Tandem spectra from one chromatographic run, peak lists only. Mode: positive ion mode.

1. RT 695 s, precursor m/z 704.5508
<peaks>
384.325	8%
385.330	19%
386.334	26%
387.344	25%
388.347	13%
401.351	5%
402.356	15%
403.357	17%
404.371	9%
405.373	6%
641.594	3%
666.594	5%
667.598	3%
668.606	51%
669.613	100%
686.608	11%
687.628	39%
704.555	32%
</peaks>

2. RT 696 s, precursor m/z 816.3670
<peaks>
107.050	2%
133.064	2%
145.065	3%
163.075	8%
169.065	2%
189.091	2%
195.044	2%
265.117	2%
313.258	2%
325.132	2%
325.154	2%
339.287	2%
384.318	4%
467.380	2%
636.587	8%
645.640	6%
654.564	4%
654.595	7%
667.618	2%
681.645	5%
703.617	3%
816.371	100%
</peaks>

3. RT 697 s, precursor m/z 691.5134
<peaks>
151.062	100%
691.516	72%
</peaks>

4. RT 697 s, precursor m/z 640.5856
<peaks>
109.098	3%
339.326	6%
622.574	38%
622.587	100%
</peaks>

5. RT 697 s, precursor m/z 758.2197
<peaks>
73.048	3%
147.065	9%
207.034	5%
221.084	12%
267.000	4%
281.050	52%
295.103	2%
326.967	8%
341.018	30%
355.069	14%
401.349	2%
415.035	18%
429.088	21%
475.008	2%
503.104	29%
695.635	2%
758.221	100%
</peaks>

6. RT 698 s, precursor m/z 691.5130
<peaks>
151.061	100%
606.534	3%
691.509	71%
</peaks>

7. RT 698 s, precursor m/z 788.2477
<peaks>
151.058	16%
184.072	11%
327.290	82%
339.289	100%
341.305	23%
355.309	17%
384.322	16%
591.516	82%
591.543	67%
591.576	9%
609.497	13%
609.529	26%
609.553	18%
630.515	9%
665.582	28%
691.597	28%
693.632	42%
701.618	14%
703.612	54%
703.638	57%
720.620	38%
729.678	39%
</peaks>

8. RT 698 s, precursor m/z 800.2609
<peaks>
100.111	3%
339.297	3%
367.293	7%
384.327	29%
401.353	20%
618.526	11%
618.554	5%
630.534	8%
665.593	100%
665.660	6%
667.620	3%
683.601	23%
701.613	72%
737.691	16%
800.251	4%
</peaks>

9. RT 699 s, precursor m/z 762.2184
<peaks>
281.052	14%
282.051	18%
283.047	17%
343.024	12%
384.322	13%
385.333	23%
386.325	15%
403.347	11%
417.031	11%
418.022	13%
431.086	18%
433.102	12%
505.106	14%
507.106	13%
666.591	29%
667.600	71%
685.614	18%
702.606	14%
702.630	12%
703.622	29%
745.343	10%
762.214	100%
</peaks>

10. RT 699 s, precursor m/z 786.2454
<peaks>
46.069	40%
60.049	21%
102.127	100%
122.095	44%
284.043	33%
329.271	12%
395.206	13%
401.349	53%
647.658	34%
669.631	34%
</peaks>

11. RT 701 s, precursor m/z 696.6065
<peaks>
100.112	4%
355.361	4%
364.360	6%
619.610	8%
619.630	21%
637.638	22%
660.635	6%
665.651	6%
665.675	4%
678.598	100%
679.614	20%
696.601	55%
</peaks>

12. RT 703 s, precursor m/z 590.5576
<peaks>
89.059	15%
111.042	13%
133.079	6%
133.088	6%
133.106	4%
155.069	14%
173.079	32%
201.109	16%
247.195	9%
291.238	6%
304.303	48%
373.187	42%
396.184	4%
447.242	12%
573.284	100%
573.319	9%
573.393	26%
573.429	39%
590.555	60%
</peaks>

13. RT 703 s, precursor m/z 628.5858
<peaks>
95.085	7%
97.103	3%
109.107	2%
267.268	3%
280.302	23%
294.283	2%
298.311	38%
316.319	7%
330.294	8%
356.311	3%
575.551	10%
592.575	29%
610.579	80%
610.615	5%
611.525	4%
628.581	100%
</peaks>

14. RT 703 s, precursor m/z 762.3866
<peaks>
173.079	6%
283.047	6%
355.298	10%
373.197	6%
384.326	11%
385.323	21%
386.334	13%
401.356	9%
402.356	18%
403.359	12%
663.589	7%
665.584	5%
666.581	14%
666.609	13%
667.596	100%
667.645	5%
685.610	37%
702.635	12%
703.623	62%
703.678	9%
745.362	34%
762.391	10%
</peaks>

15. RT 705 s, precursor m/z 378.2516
<peaks>
73.026	42%
83.087	10%
100.110	100%
129.011	12%
190.105	30%
</peaks>

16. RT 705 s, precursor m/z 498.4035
<peaks>
87.047	31%
89.061	61%
107.051	35%
117.096	24%
133.065	13%
133.086	52%
135.084	7%
181.084	23%
327.196	40%
413.196	51%
481.370	86%
498.400	100%
</peaks>

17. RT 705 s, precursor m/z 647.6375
<peaks>
100.113	8%
280.306	9%
364.351	23%
366.373	23%
381.364	11%
381.386	51%
383.403	88%
588.547	18%
647.644	100%
</peaks>

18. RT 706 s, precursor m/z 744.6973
<peaks>
105.070	5%
355.307	5%
384.327	23%
386.341	47%
401.351	21%
403.361	13%
403.386	4%
667.610	100%
668.613	7%
685.579	4%
685.626	39%
744.697	15%
</peaks>

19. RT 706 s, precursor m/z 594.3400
<peaks>
60.087	32%
133.085	7%
214.253	55%
290.250	21%
306.321	88%
311.314	100%
324.333	23%
562.548	45%
562.577	45%
576.547	60%
576.576	45%
594.347	46%
</peaks>

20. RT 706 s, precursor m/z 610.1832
<peaks>
73.047	9%
147.064	11%
221.084	26%
266.275	3%
266.998	28%
281.055	27%
285.009	3%
353.958	7%
355.069	100%
371.093	5%
400.986	23%
415.037	8%
489.051	4%
577.103	6%
577.147	10%
578.539	5%
578.561	6%
592.571	39%
592.591	9%
610.175	68%
</peaks>

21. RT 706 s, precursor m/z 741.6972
<peaks>
100.113	13%
364.354	4%
375.324	8%
381.377	20%
382.380	12%
524.471	5%
642.566	3%
642.622	5%
645.634	21%
646.599	38%
646.633	82%
664.612	5%
664.645	35%
682.653	100%
696.618	4%
723.657	15%
</peaks>

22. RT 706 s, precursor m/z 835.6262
<peaks>
116.978	4%
152.990	3%
195.036	100%
381.378	10%
381.404	8%
646.640	24%
723.613	21%
741.589	11%
</peaks>

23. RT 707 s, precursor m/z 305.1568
<peaks>
58.068	7%
65.039	3%
91.055	32%
92.060	13%
99.046	5%
213.241	12%
305.160	100%
</peaks>

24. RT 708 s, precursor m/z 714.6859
<peaks>
74.099	48%
171.085	7%
263.110	6%
344.297	10%
358.292	7%
358.307	7%
367.306	7%
384.328	22%
385.342	10%
386.345	52%
402.349	5%
403.363	32%
414.374	24%
431.394	7%
485.464	9%
641.599	26%
665.584	7%
665.607	27%
669.625	77%
696.607	14%
696.650	63%
714.689	100%
</peaks>

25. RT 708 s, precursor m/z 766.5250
<peaks>
89.060	3%
102.130	8%
136.062	8%
177.108	14%
247.210	6%
291.228	4%
495.444	11%
631.486	31%
667.571	23%
766.516	100%
</peaks>

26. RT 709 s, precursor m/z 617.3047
<peaks>
89.063	1%
132.072	1%
549.460	13%
617.297	100%
</peaks>

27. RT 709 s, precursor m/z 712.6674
<peaks>
105.070	5%
381.386	7%
382.374	6%
384.328	21%
386.342	47%
386.377	4%
401.350	27%
403.367	19%
425.322	7%
466.466	12%
484.471	13%
537.485	6%
645.645	5%
646.637	4%
649.645	10%
649.664	7%
667.609	100%
667.687	8%
694.622	9%
695.660	8%
712.667	42%
</peaks>

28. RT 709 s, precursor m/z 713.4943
<peaks>
105.070	11%
122.100	7%
384.324	40%
385.329	18%
386.342	46%
387.342	37%
401.356	21%
402.356	16%
404.372	15%
412.357	13%
414.351	8%
414.374	43%
421.427	5%
431.403	28%
466.457	79%
484.468	41%
484.491	11%
668.619	89%
668.655	9%
681.671	5%
695.617	27%
695.647	100%
</peaks>

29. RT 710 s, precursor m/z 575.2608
<peaks>
195.029	5%
575.257	100%
</peaks>

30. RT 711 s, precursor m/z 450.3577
<peaks>
60.083	7%
75.047	6%
91.055	3%
105.068	20%
107.047	20%
109.066	8%
111.043	3%
119.084	14%
121.066	21%
133.064	100%
135.080	13%
145.063	8%
147.079	67%
163.078	12%
173.085	9%
181.086	54%
223.134	23%
315.188	6%
349.156	9%
391.198	14%
433.260	13%
</peaks>

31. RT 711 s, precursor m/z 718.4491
<peaks>
355.297	4%
384.327	40%
401.353	35%
506.450	3%
665.596	100%
683.606	19%
701.616	44%
</peaks>

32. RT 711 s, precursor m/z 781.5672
<peaks>
185.140	5%
355.300	32%
381.385	7%
384.324	100%
401.332	5%
401.354	25%
511.367	8%
592.538	17%
638.481	12%
665.582	12%
665.611	6%
665.629	9%
682.633	14%
682.651	26%
682.682	9%
718.564	22%
723.592	64%
723.624	22%
723.647	5%
781.572	88%
</peaks>

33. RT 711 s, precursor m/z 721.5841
<peaks>
385.327	4%
386.332	5%
387.337	8%
402.358	3%
403.359	5%
404.354	3%
580.529	2%
622.645	2%
642.591	3%
642.623	2%
648.622	2%
663.561	7%
663.625	2%
666.590	4%
668.604	31%
686.592	3%
686.610	5%
686.646	3%
704.494	2%
704.623	15%
704.652	2%
721.586	100%
</peaks>

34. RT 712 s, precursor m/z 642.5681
<peaks>
97.104	15%
105.069	56%
106.071	10%
195.036	35%
239.237	23%
276.236	17%
309.243	87%
318.278	36%
339.239	37%
353.301	9%
358.309	19%
359.319	95%
360.321	100%
375.332	39%
376.340	49%
386.322	29%
386.343	49%
387.327	20%
387.348	39%
563.465	95%
607.520	25%
624.573	100%
</peaks>

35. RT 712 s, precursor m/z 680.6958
<peaks>
100.114	9%
355.371	16%
364.355	14%
381.387	36%
383.395	10%
383.413	7%
495.268	6%
551.340	19%
607.383	5%
621.628	87%
644.603	15%
645.593	19%
645.630	100%
662.654	3%
663.634	19%
</peaks>

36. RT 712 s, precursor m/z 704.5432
<peaks>
164.094	14%
356.301	1%
384.328	1%
385.330	2%
386.333	4%
387.345	3%
388.347	1%
401.350	1%
402.351	2%
403.357	2%
404.366	2%
666.616	1%
668.608	7%
669.619	14%
686.616	2%
687.629	6%
704.545	100%
</peaks>

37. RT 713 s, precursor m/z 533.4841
<peaks>
60.082	3%
101.112	1%
116.966	2%
173.079	3%
517.229	6%
517.250	3%
533.488	100%
</peaks>

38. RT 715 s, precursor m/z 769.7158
<peaks>
173.133	3%
258.238	5%
384.321	22%
384.349	3%
387.344	5%
401.353	17%
470.435	41%
487.460	34%
574.543	6%
592.554	17%
665.604	33%
701.621	7%
751.704	100%
769.718	31%
</peaks>

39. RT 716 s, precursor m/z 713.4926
<peaks>
347.183	4%
382.377	4%
384.329	22%
385.328	3%
386.336	6%
387.356	3%
401.351	11%
403.362	6%
414.374	31%
429.384	8%
431.393	17%
448.456	3%
466.456	40%
466.490	3%
484.474	40%
646.642	11%
647.443	8%
668.602	6%
668.628	14%
677.642	11%
695.649	100%
</peaks>

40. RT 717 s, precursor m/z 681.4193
<peaks>
100.113	4%
364.356	11%
381.384	35%
645.628	100%
663.639	28%
681.419	5%
</peaks>

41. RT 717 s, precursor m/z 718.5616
<peaks>
355.298	4%
384.326	39%
401.352	33%
665.594	100%
683.604	21%
701.617	52%
718.555	7%
</peaks>

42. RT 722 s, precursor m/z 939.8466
<peaks>
358.309	16%
375.336	12%
384.329	10%
401.353	13%
639.582	100%
921.814	4%
921.848	9%
939.843	69%
</peaks>

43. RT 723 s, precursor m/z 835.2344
<peaks>
207.034	4%
221.085	10%
222.084	4%
223.080	3%
267.008	3%
281.049	11%
282.053	11%
283.048	9%
284.050	6%
341.019	7%
342.019	6%
343.013	4%
355.066	18%
356.070	24%
357.070	20%
358.068	9%
402.974	3%
416.035	7%
431.090	6%
505.105	5%
723.606	3%
835.231	100%
</peaks>

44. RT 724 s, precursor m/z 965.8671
<peaks>
382.399	2%
384.312	2%
384.330	7%
401.352	17%
620.643	2%
645.635	5%
646.639	11%
647.589	3%
647.630	9%
663.584	3%
664.637	6%
665.596	65%
665.648	2%
920.883	7%
947.820	5%
947.863	16%
947.907	4%
965.881	100%
</peaks>

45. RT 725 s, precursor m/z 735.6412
<peaks>
105.068	2%
353.137	6%
383.323	5%
402.346	5%
418.360	5%
650.535	4%
664.579	2%
682.567	14%
682.593	4%
718.627	39%
735.635	100%
</peaks>

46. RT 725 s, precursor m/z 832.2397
<peaks>
73.048	2%
147.067	4%
207.032	3%
221.083	12%
267.001	8%
281.050	26%
326.964	2%
341.015	10%
355.071	67%
400.983	4%
415.034	7%
429.093	11%
489.057	2%
503.107	9%
577.115	3%
832.238	100%
</peaks>

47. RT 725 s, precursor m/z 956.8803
<peaks>
358.316	12%
375.330	8%
384.321	6%
384.352	4%
401.352	6%
593.255	4%
639.577	85%
921.826	14%
921.849	11%
939.785	6%
939.846	100%
</peaks>

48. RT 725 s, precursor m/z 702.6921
<peaks>
105.070	5%
355.295	6%
384.323	43%
385.325	31%
386.338	32%
401.349	26%
402.352	25%
403.364	15%
666.594	100%
667.608	66%
684.609	15%
685.620	18%
</peaks>

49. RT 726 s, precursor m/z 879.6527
<peaks>
116.966	7%
195.036	100%
667.590	19%
667.626	22%
685.612	11%
685.645	13%
705.594	17%
705.625	16%
723.613	3%
879.659	98%
</peaks>

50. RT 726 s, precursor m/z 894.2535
<peaks>
80.050	100%
616.553	10%
724.585	16%
724.613	37%
894.252	28%
</peaks>

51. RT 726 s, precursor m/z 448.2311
<peaks>
46.066	4%
100.115	33%
111.050	23%
119.049	100%
122.093	42%
129.053	43%
149.019	10%
329.164	39%
</peaks>

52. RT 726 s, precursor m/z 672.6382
<peaks>
105.071	8%
133.065	8%
358.299	16%
358.319	3%
372.325	30%
372.355	10%
373.338	13%
375.326	10%
386.352	67%
389.353	23%
403.374	5%
417.396	3%
613.544	13%
637.583	4%
654.587	39%
655.589	41%
655.620	100%
655.660	9%
</peaks>

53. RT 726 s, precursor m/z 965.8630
<peaks>
366.368	5%
384.322	31%
384.345	5%
386.339	5%
401.353	48%
619.607	8%
620.603	26%
645.639	13%
646.635	21%
647.610	12%
647.634	18%
664.645	14%
665.588	100%
667.608	5%
667.629	7%
902.868	10%
920.840	11%
920.872	38%
929.877	4%
947.817	12%
947.854	8%
948.914	6%
</peaks>

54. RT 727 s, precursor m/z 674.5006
<peaks>
105.069	5%
282.276	4%
310.306	4%
355.305	3%
358.309	35%
367.308	3%
375.336	17%
384.323	27%
401.346	15%
616.562	4%
639.579	100%
639.623	5%
656.582	3%
657.588	42%
674.504	11%
</peaks>

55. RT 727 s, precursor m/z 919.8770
<peaks>
355.368	5%
381.388	7%
619.608	80%
901.868	15%
919.875	100%
</peaks>

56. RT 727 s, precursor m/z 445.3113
<peaks>
116.971	57%
195.034	73%
361.312	100%
</peaks>

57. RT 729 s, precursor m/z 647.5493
<peaks>
255.151	4%
257.136	4%
297.197	5%
339.237	11%
360.328	39%
364.349	4%
381.286	7%
381.381	4%
381.392	9%
383.396	5%
402.379	49%
444.422	100%
550.542	4%
</peaks>

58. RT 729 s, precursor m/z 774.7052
<peaks>
74.099	23%
355.313	6%
360.345	5%
384.326	23%
401.349	24%
429.382	7%
665.595	54%
665.628	15%
667.601	15%
667.634	5%
683.581	4%
683.616	18%
685.622	10%
693.593	3%
693.635	13%
697.628	9%
701.614	35%
701.644	13%
711.612	3%
711.652	10%
729.644	18%
774.699	100%
</peaks>

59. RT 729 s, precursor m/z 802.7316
<peaks>
102.128	100%
118.119	10%
118.130	7%
384.324	42%
385.317	9%
385.336	25%
401.346	13%
402.353	16%
403.365	10%
645.622	12%
663.654	8%
665.581	8%
665.597	25%
666.575	31%
666.608	17%
667.579	12%
667.606	39%
667.635	25%
685.616	17%
701.615	55%
703.636	51%
802.732	98%
</peaks>

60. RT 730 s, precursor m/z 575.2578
<peaks>
73.030	1%
89.062	2%
100.114	3%
195.037	8%
427.185	2%
515.195	4%
575.262	100%
</peaks>

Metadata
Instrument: TripleTOF 5600
Run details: method: positive mode, TripleTOF 5600; run type: pooled QC
Dataset: Nitrogen deposition soil samples
